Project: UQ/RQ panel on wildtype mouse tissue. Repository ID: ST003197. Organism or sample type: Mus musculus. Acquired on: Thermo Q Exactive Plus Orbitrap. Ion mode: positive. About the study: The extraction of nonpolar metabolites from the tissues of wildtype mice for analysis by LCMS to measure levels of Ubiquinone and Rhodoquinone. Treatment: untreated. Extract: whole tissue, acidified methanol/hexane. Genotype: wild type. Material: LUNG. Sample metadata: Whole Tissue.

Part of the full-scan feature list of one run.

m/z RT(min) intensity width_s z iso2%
720.488 4.04 2.5e5 6 1 -
796.583 4.04 1.5e5 12 1 -
748.526 4.04 8.6e4 14 1 -
804.593 4.04 8.5e4 14 1 -
751.550 4.04 7.4e4 15 - -
785.591 4.04 7.1e4 18 - -
738.507 4.05 6.8e5 7 1 17
766.554 4.05 1.4e5 13 - -
762.610 4.06 8.7e4 6 - -
746.520 4.07 1.1e5 6 - -
714.522 4.08 9.6e4 5 1 -
722.500 4.08 8.9e4 34 1 -
788.512 4.09 5.9e5 5 1 -
628.197 4.09 4.1e5 2 1 42
634.452 4.09 8.2e4 14 - -
601.529 4.11 1.1e5 9 - -
672.526 4.14 7.8e4 17 - -
628.498 4.16 7.6e4 22 1 -
706.524 4.16 7.3e4 9 - -
934.545 4.18 7.0e4 6 - -
775.434 4.19 8.1e4 8 - -
764.554 4.20 6.9e4 7 - -
702.216 4.23 4.1e5 2 1 52
632.396 4.23 1.8e5 2 - -
615.369 4.23 1.4e5 2 - -
635.401 4.23 8.2e4 7 - -
677.492 4.24 9.1e4 9 - -
632.486 4.25 1.4e5 11 2 -
664.461 4.26 4.3e5 25 - -
757.458 4.26 1.5e5 10 - -
923.600 4.26 1.1e5 7 - -
727.392 4.26 1.0e5 22 1 -
905.524 4.26 1.0e5 26 - -
641.368 4.27 1.9e6 66 1 -
729.419 4.27 1.3e6 61 1 16
773.441 4.27 8.5e5 60 1 17
686.397 4.27 6.5e5 31 - -
817.458 4.27 4.8e5 50 1 -
620.438 4.27 4.6e5 20 1 10
669.423 4.27 4.0e5 86 - -
713.446 4.27 2.8e5 82 1 -
861.476 4.27 2.3e5 14 - -
690.529 4.27 1.7e5 10 - -
611.356 4.27 1.6e5 49 - -
752.506 4.27 1.6e5 16 - -
632.637 4.27 1.6e5 27 - -
661.512 4.27 1.5e5 12 - -
639.343 4.27 1.3e5 12 1 -
709.489 4.27 1.3e5 21 - -
967.648 4.27 1.1e5 19 - -
862.502 4.27 1.0e5 48 - -
743.433 4.27 9.5e4 36 - -
678.478 4.27 9.1e4 29 - -
719.553 4.28 1.8e5 8 2 -
699.405 4.28 1.3e5 49 1 -
962.625 4.28 9.6e4 4 1 -
787.447 4.29 7.8e4 20 - -
840.688 4.29 7.4e4 9 - -
685.393 4.30 1.7e6 30 - -
687.394 4.30 2.5e5 31 - -
626.400 4.30 1.9e5 67 - -
665.460 4.30 1.7e5 21 - -
655.383 4.30 1.4e5 65 - -
670.425 4.30 1.4e5 84 - -
662.008 4.30 1.2e5 11 - -
638.466 4.30 1.1e5 4 1 -
634.449 4.30 7.7e4 15 - -
882.672 4.30 6.9e4 17 - -
619.428 4.31 1.3e5 36 - -
720.554 4.31 8.1e4 9 - -
881.651 4.31 7.8e4 12 - -
691.543 4.31 7.3e4 12 - -
819.473 4.31 7.3e4 46 - -
777.587 4.32 1.6e5 9 2 -
691.029 4.32 1.3e5 9 1 -
748.566 4.33 1.6e5 9 2 -
808.675 4.33 1.3e5 6 - -
830.648 4.33 8.8e4 6 - -
828.702 4.34 1.8e5 4 - -
850.688 4.34 9.4e4 6 - -
679.448 4.36 3.3e5 3 - -
776.235 4.36 2.4e5 4 1 61
806.610 4.36 1.2e5 7 2 -
829.687 4.36 8.0e4 6 - -
638.498 4.38 1.7e5 2 1 -
605.400 4.38 1.0e5 20 - -
836.133 4.38 7.9e4 6 1 -
861.499 4.39 2.0e5 41 - -
923.630 4.39 1.1e5 12 - -
864.632 4.39 9.9e4 5 - -
770.621 4.39 7.7e4 15 - -
639.342 4.40 1.3e5 7 - -
814.650 4.40 9.2e4 18 - -
671.443 4.40 8.5e4 7 - -
865.667 4.40 7.4e4 6 - -
605.408 4.43 1.0e5 76 - -
649.428 4.43 9.6e4 48 - -
622.472 4.43 7.3e4 5 - -
757.457 4.44 1.3e5 9 - -
628.606 4.44 9.3e4 20 1 -
902.692 4.44 7.2e4 17 - -
683.384 4.45 1.1e5 8 - -
850.256 4.47 1.1e5 2 1 60
866.717 4.47 7.0e4 11 - -
830.635 4.48 2.1e5 7 1 -
888.627 4.48 1.9e5 3 - -
889.652 4.48 1.6e5 7 - -
858.671 4.48 1.2e5 61 - -
730.556 4.48 1.0e5 7 - -
907.670 4.49 2.5e5 78 1 -
848.637 4.49 2.2e5 6 1 -
677.495 4.49 1.7e5 2 - -
615.496 4.49 1.5e5 2 - -
744.570 4.49 1.4e5 7 - -
639.357 4.49 1.2e5 2 - -
632.536 4.49 1.1e5 2 - -
731.549 4.49 9.7e4 23 - -
929.712 4.49 9.3e4 34 - -
839.672 4.49 9.1e4 11 - -
824.661 4.49 9.1e4 4 - -
804.604 4.49 8.5e4 6 - -
773.568 4.49 8.5e4 7 - -
717.533 4.49 8.5e4 6 - -
861.649 4.49 7.2e4 7 - -
810.687 4.50 2.5e6 4 1 22
832.666 4.50 2.2e6 4 1 19
784.671 4.50 1.5e6 3 1 13
806.653 4.50 1.1e6 4 1 -
792.676 4.50 1.0e6 4 1 -
603.529 4.50 6.9e5 6 1 14
766.659 4.50 6.0e5 3 1 13
895.728 4.50 5.5e5 6 1 -
734.570 4.50 4.1e5 5 - -
897.741 4.50 3.5e5 6 1 -
921.747 4.50 3.4e5 6 1 52
869.713 4.50 3.3e5 6 1 -
919.726 4.50 2.9e5 6 1 -
601.524 4.50 2.7e5 3 1 -
752.558 4.50 2.4e5 2 - -
894.730 4.50 2.4e5 5 - -
935.712 4.50 2.3e5 35 1 -
615.584 4.50 2.2e5 6 1 -
778.569 4.50 2.2e5 3 - -
913.725 4.50 2.1e5 26 1 -
912.721 4.50 2.1e5 14 - -
613.486 4.50 2.1e5 2 1 -
917.705 4.50 2.1e5 7 1 -
891.693 4.50 2.0e5 6 - -
879.590 4.50 1.9e5 20 1 -
871.726 4.50 1.9e5 6 - -
933.694 4.50 1.7e5 27 1 -
822.635 4.50 1.7e5 5 1 -
740.499 4.50 1.6e5 4 - -
604.609 4.50 1.6e5 4 1 -
939.744 4.50 1.6e5 7 1 -
794.698 4.50 1.5e5 2 - -
776.560 4.50 1.5e5 6 1 -
648.634 4.50 1.4e5 4 - -
828.706 4.50 1.4e5 3 - -
631.627 4.50 1.4e5 5 - -
878.562 4.50 1.3e5 2 - -
754.569 4.50 1.3e5 3 - -
753.579 4.50 1.3e5 3 - -
671.473 4.50 1.2e5 2 - -
841.688 4.50 1.2e5 22 - -
931.682 4.50 1.2e5 37 1 -
787.599 4.50 1.2e5 6 - -
702.550 4.50 1.1e5 4 - -
728.569 4.50 1.1e5 4 - -
729.556 4.50 1.1e5 3 - -
800.675 4.50 1.1e5 3 - -
635.413 4.50 1.0e5 22 1 -
821.574 4.50 1.0e5 6 - -
673.477 4.50 9.9e4 4 - -
826.684 4.50 9.9e4 6 - -
657.511 4.50 9.6e4 7 - -
953.723 4.50 9.3e4 10 - -
825.655 4.50 8.7e4 2 - -
765.507 4.50 8.5e4 6 - -
649.442 4.50 8.4e4 7 1 -
793.550 4.50 8.4e4 5 1 -
815.659 4.50 8.3e4 6 - -
683.541 4.50 8.1e4 4 - -
707.471 4.50 7.7e4 39 - -
796.674 4.50 7.1e4 13 - -
633.441 4.50 6.9e4 4 - -
641.517 4.51 2.1e6 2 1 15
617.516 4.51 1.5e6 2 1 12
658.542 4.51 5.3e5 3 - -
691.516 4.51 3.7e5 5 1 -
667.532 4.51 3.4e5 3 1 22
835.566 4.51 3.4e5 5 - -
760.586 4.51 3.4e5 5 1 30
639.500 4.51 2.1e5 4 1 -
768.539 4.51 1.9e5 2 - -
813.689 4.51 1.8e5 2 - -
735.584 4.51 1.8e5 4 - -
738.506 4.51 1.7e5 2 - -
689.503 4.51 1.6e5 4 1 -
749.521 4.51 1.6e5 4 1 -
600.510 4.51 1.4e5 3 - -
789.513 4.51 1.4e5 3 - -
680.473 4.51 1.3e5 23 - -
631.551 4.51 1.3e5 3 - -
951.674 4.51 1.3e5 21 1 -
779.582 4.51 1.2e5 3 - -
755.572 4.51 1.2e5 4 - -
684.553 4.51 1.2e5 4 - -
927.721 4.51 1.2e5 12 - -
906.562 4.51 1.2e5 2 - -
843.679 4.51 9.5e4 6 - -
879.740 4.51 9.1e4 4 - -
685.562 4.51 9.1e4 4 - -
945.729 4.51 8.9e4 10 - -
764.520 4.51 8.6e4 6 - -
757.595 4.51 8.5e4 5 - -
739.500 4.51 8.2e4 6 - -
916.696 4.51 7.7e4 6 - -
675.496 4.51 7.3e4 5 - -
955.732 4.51 7.2e4 12 - -
721.483 4.51 6.9e4 12 - -
634.543 4.52 1.5e5 5 1 -
915.706 4.52 1.4e5 8 - -
943.718 4.52 1.3e5 7 1 -
747.515 4.52 1.2e5 39 1 -
693.449 4.52 9.2e4 28 1 47
957.710 4.52 9.1e4 7 1 -
733.551 4.52 8.0e4 10 - -
727.412 4.52 7.7e4 11 - -
705.528 4.53 2.5e5 5 1 -
937.732 4.53 2.4e5 10 1 -
607.392 4.53 1.9e5 2 1 -
758.580 4.53 1.6e5 7 - -
759.580 4.53 1.4e5 7 - -
942.711 4.53 1.3e5 5 - -
719.548 4.53 1.2e5 6 1 -
852.709 4.53 1.2e5 5 - -
886.704 4.53 1.2e5 40 1 -
872.749 4.53 1.1e5 6 1 -
621.399 4.53 1.1e5 3 - -
925.722 4.53 1.0e5 6 - -
881.638 4.53 9.9e4 8 - -
745.566 4.53 9.5e4 6 - -
652.448 4.53 8.5e4 2 - -
969.725 4.53 7.8e4 4 1 -
864.608 4.53 7.0e4 23 - -
700.572 4.54 2.3e5 2 1 -
686.560 4.54 2.3e5 6 1 -
812.517 4.54 9.4e4 6 - -
715.604 4.54 8.5e4 3 - -
844.674 4.54 7.6e4 5 - -
681.490 4.54 7.1e4 5 - -
660.556 4.55 2.0e5 4 1 -
714.587 4.55 1.4e5 2 - -
611.632 4.56 9.2e4 3 - -
624.605 4.56 8.6e4 5 1 -
961.813 4.58 1.6e5 4 1 -
608.499 4.58 1.2e5 4 - -
600.579 4.58 7.5e4 4 - -
647.464 4.59 2.6e5 3 1 -
618.584 4.59 1.2e5 4 - -
644.599 4.60 2.6e5 4 1 -
626.589 4.60 2.0e5 4 1 -
917.714 4.61 1.1e5 4 - -
683.381 4.61 9.4e4 7 - -
931.691 4.62 8.1e4 5 - -
693.458 4.62 7.6e4 4 - -
632.643 4.65 1.6e5 9 - -
924.272 4.65 1.1e5 3 1 83
814.651 4.65 8.5e4 7 - -
623.387 4.66 1.4e6 2 1 -
625.397 4.66 5.7e5 60 - -
724.505 4.66 3.3e5 2 1 -
696.475 4.66 2.4e5 3 1 -
679.446 4.66 2.0e5 5 - -
791.543 4.66 1.6e5 63 - -
757.463 4.66 1.6e5 15 - -
621.433 4.66 1.3e5 7 - -
967.642 4.66 1.2e5 36 - -
951.675 4.66 1.1e5 57 - -
714.446 4.66 1.0e5 57 - -
934.711 4.66 9.8e4 6 - -
796.541 4.66 9.8e4 12 1 -
743.423 4.66 8.3e4 8 - -
925.688 4.66 7.6e4 4 - -
905.521 4.66 7.4e4 18 - -
872.737 4.66 7.2e4 6 - -
663.455 4.68 3.2e7 3 1 12
680.480 4.68 9.7e6 4 1 12
708.511 4.68 6.5e6 5 1 13
736.543 4.68 2.9e6 4 1 13
701.409 4.68 2.6e6 3 1 18
607.392 4.68 9.2e5 3 1 -
750.522 4.68 8.8e5 4 1 34
762.558 4.68 4.4e5 4 1 30
792.603 4.68 3.5e5 2 1 -
726.459 4.68 3.1e5 4 - -
836.564 4.68 3.0e5 5 1 -
663.219 4.68 2.1e5 3 1 -
732.939 4.68 2.0e5 2 - -
807.405 4.68 2.0e5 3 1 -
663.688 4.68 1.9e5 4 1 -
722.512 4.68 1.6e5 5 - -
775.568 4.68 1.5e5 14 - -
797.378 4.68 1.4e5 3 - -
806.404 4.68 1.3e5 3 - -
850.655 4.68 1.3e5 3 1 -
923.628 4.68 1.2e5 26 - -
798.369 4.68 1.1e5 3 1 -
833.580 4.68 9.8e4 6 - -
774.567 4.68 9.7e4 5 - -
861.649 4.68 8.1e4 10 - -
766.382 4.68 8.0e4 6 - -
906.706 4.68 7.7e4 4 - -
851.670 4.68 7.2e4 4 - -
796.375 4.68 7.1e4 2 - -
812.701 4.69 4.2e5 4 - -
834.689 4.69 3.3e5 8 1 14
813.715 4.69 2.0e5 5 - -
975.773 4.69 1.7e5 4 1 -
863.621 4.69 1.3e5 56 - -
892.699 4.69 1.2e5 6 - -
795.708 4.69 8.3e4 3 - -
721.497 4.69 8.1e4 11 - -
820.584 4.69 7.0e4 6 - -
907.685 4.70 1.9e5 4 - -
632.632 4.71 1.6e5 2 - -
819.603 4.71 1.5e5 44 - -
621.441 4.71 1.3e5 3 - -
635.410 4.71 9.1e4 39 - -
905.659 4.72 1.1e5 25 - -
949.669 4.72 1.0e5 35 - -
728.584 4.75 9.5e4 4 - -
792.545 4.75 7.0e4 81 - -
731.422 4.77 1.6e5 49 1 -
757.466 4.77 1.2e5 7 - -
608.504 4.77 1.2e5 4 1 11
939.748 4.77 1.2e5 46 - -
683.366 4.77 1.1e5 16 1 -
693.458 4.77 8.0e4 86 1 -
704.591 4.77 7.9e4 2 - -
743.434 4.77 7.4e4 10 - -
734.560 4.77 7.3e4 18 - -
646.614 4.78 2.1e6 3 1 12
628.604 4.78 1.7e6 3 1 -
668.596 4.78 4.8e5 3 1 12
666.641 4.78 2.3e5 5 1 -
673.484 4.78 9.9e4 6 - -
725.514 4.78 9.2e4 2 - -
684.570 4.78 8.4e4 4 - -
738.502 4.78 7.6e4 13 - -
739.504 4.78 7.0e4 5 1 33
621.429 4.80 1.2e5 5 - -
949.679 4.80 7.9e4 7 - -
727.388 4.80 7.1e4 7 - -
620.600 4.81 3.2e5 6 1 13
602.590 4.81 2.8e5 7 1 -
925.697 4.81 7.0e4 12 - -
660.616 4.90 8.0e4 5 1 21
604.525 4.93 2.1e5 19 1 10
616.601 4.93 1.7e5 6 1 23
634.617 4.93 1.7e5 6 1 17
835.568 4.93 1.4e5 81 - -
727.527 4.93 1.3e5 3 1 36
608.603 4.93 7.1e4 3 - -
701.514 4.94 3.2e5 3 1 22
680.584 4.94 1.9e5 3 1 14
647.463 4.94 1.8e5 4 1 -
750.405 4.94 1.4e5 4 - -
685.535 4.94 1.3e5 3 1 -
675.500 4.94 1.1e5 2 1 -
706.600 4.94 1.0e5 4 1 -
610.186 4.97 1.3e6 4 1 44
631.115 4.97 1.9e5 4 1 46
752.511 5.00 1.2e5 70 - -
648.630 5.01 2.2e6 6 1 -
630.620 5.01 1.7e6 7 1 -
742.524 5.01 7.7e4 6 - -
610.626 5.02 3.5e5 16 1 -
670.611 5.02 2.4e5 7 1 -
638.661 5.02 8.5e4 14 - -
741.530 5.02 7.9e4 6 - -
925.686 5.03 7.1e4 6 - -
622.616 5.06 4.9e5 5 1 -
604.605 5.06 4.1e5 7 1 15
917.708 5.07 1.5e5 36 - -
621.442 5.07 1.2e5 34 - -
941.728 5.07 9.1e4 28 - -
887.730 5.07 7.6e4 8 - -
615.623 5.07 7.3e4 17 - -
867.708 5.08 3.8e5 10 1 -
841.694 5.08 2.5e5 9 1 23
755.558 5.08 1.0e5 4 1 -
644.600 5.08 9.4e4 6 1 -
949.669 5.08 7.4e4 13 - -
793.688 5.09 1.0e6 3 1 21
713.569 5.09 2.3e5 3 1 -
729.542 5.09 1.8e5 6 1 -
708.616 5.09 1.7e5 4 1 18
815.685 5.09 8.8e4 8 1 -
